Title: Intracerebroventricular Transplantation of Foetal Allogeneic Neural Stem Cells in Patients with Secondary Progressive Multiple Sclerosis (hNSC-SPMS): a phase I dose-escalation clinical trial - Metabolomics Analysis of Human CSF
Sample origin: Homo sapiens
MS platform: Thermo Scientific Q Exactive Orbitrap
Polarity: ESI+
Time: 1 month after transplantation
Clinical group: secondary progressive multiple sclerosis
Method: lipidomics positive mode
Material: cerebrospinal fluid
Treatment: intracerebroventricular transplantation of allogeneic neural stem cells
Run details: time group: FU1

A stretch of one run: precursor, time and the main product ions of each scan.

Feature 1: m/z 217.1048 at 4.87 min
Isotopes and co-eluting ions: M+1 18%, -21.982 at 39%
mid-size peaks, 8 to 33% at m/z 76.196 114.624 126.401 151.520 156.322.
big peaks, over 33% at m/z 217.104.

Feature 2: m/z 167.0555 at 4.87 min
small peaks, up to 8% at m/z 66.953.
mid-size peaks, 8 to 33% at m/z 139.027.
big peaks, over 33% at m/z 149.023 167.055.

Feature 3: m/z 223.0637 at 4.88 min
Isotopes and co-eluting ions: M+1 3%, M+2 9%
mid-size peaks, 8 to 33% at m/z 65.730 81.908 114.742 207.032.
big peaks, over 33% at m/z 223.063.

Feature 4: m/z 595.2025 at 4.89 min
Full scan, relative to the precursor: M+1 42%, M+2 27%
big peaks, over 33% at m/z 55.882 59.061 66.615 71.723 168.369 195.701 458.603 546.866.

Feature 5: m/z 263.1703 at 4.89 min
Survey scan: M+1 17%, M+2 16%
mid-size peaks, 8 to 33% at m/z 53.929 79.903 86.102 90.862 154.821 189.900.
big peaks, over 33% at m/z 119.019 137.030 161.066 179.076.

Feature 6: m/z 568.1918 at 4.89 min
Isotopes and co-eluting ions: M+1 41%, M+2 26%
big peaks, over 33% at m/z 89.106 113.089 172.029 275.798 381.730 519.349.

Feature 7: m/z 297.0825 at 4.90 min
small peaks, up to 8% at m/z 61.931 103.021 126.054.
mid-size peaks, 8 to 33% at m/z 73.048 91.058 225.043 256.263 266.999 281.050.
big peaks, over 33% at m/z 283.030.

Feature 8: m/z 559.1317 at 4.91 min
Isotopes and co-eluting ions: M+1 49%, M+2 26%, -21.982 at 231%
big peaks, over 33% at m/z 71.902 133.861 177.178 358.802 559.132.

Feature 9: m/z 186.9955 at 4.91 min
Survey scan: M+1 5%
mid-size peaks, 8 to 33% at m/z 66.061 86.992 145.098 167.176.
big peaks, over 33% at m/z 104.993.

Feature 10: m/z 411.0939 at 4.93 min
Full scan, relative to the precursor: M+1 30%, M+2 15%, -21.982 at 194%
big peaks, over 33% at m/z 51.407 64.667 66.868 67.578 105.747 138.741 411.094.

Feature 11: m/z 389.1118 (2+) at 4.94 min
big peaks, over 33% at m/z 59.161 60.165 104.267 130.204 130.844 177.234 223.064 278.070.

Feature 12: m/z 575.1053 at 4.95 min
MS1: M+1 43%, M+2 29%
big peaks, over 33% at m/z 69.952 153.187 173.210 286.716 393.808.

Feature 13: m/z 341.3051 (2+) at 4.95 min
small peaks, up to 8% at m/z 51.229 71.086 149.839.
mid-size peaks, 8 to 33% at m/z 57.071 128.954 233.065 242.666 341.306.
big peaks, over 33% at m/z 299.062.

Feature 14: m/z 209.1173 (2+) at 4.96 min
small peaks, up to 8% at m/z 60.542 106.911 107.050 120.699 121.746 122.028 147.934 169.034 193.170 209.117.
mid-size peaks, 8 to 33% at m/z 149.023 149.045.
big peaks, over 33% at m/z 135.080 167.055.

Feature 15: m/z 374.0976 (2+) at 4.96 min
mid-size peaks, 8 to 33% at m/z 62.065 65.475.
big peaks, over 33% at m/z 60.584 91.058 93.055 116.465 222.567 319.334 348.855 353.445 358.068.

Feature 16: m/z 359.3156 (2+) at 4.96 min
big peaks, over 33% at m/z 54.613 57.163 58.886 73.171 73.691 81.079 92.155 101.599 127.949 189.676 263.101 299.062.

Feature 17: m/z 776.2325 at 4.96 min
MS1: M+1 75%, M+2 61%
big peaks, over 33% at m/z 211.838 231.146 433.308 675.138.

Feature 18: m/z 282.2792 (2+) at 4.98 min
big peaks, over 33% at m/z 66.193 98.874 114.993 142.100 143.922 233.994 300.063.

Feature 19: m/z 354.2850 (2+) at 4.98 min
big peaks, over 33% at m/z 63.456 68.329 79.600 102.732 103.076 117.405 120.614.

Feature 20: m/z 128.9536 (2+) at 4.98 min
small peaks, up to 8% at m/z 58.066 70.311 71.074 80.618 112.258.
mid-size peaks, 8 to 33% at m/z 62.983 86.061 86.097 88.113.
big peaks, over 33% at m/z 128.954.

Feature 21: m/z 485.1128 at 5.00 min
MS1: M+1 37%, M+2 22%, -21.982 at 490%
big peaks, over 33% at m/z 188.822 233.900 280.119 485.114.

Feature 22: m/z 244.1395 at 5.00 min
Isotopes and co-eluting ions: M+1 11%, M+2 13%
mid-size peaks, 8 to 33% at m/z 160.046.
big peaks, over 33% at m/z 119.019 137.030 142.035 161.066 179.077.

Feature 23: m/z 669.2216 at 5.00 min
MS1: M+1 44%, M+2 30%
big peaks, over 33% at m/z 53.212 57.167 59.061 66.875 69.137 88.172 92.155 149.596 238.163 618.280.
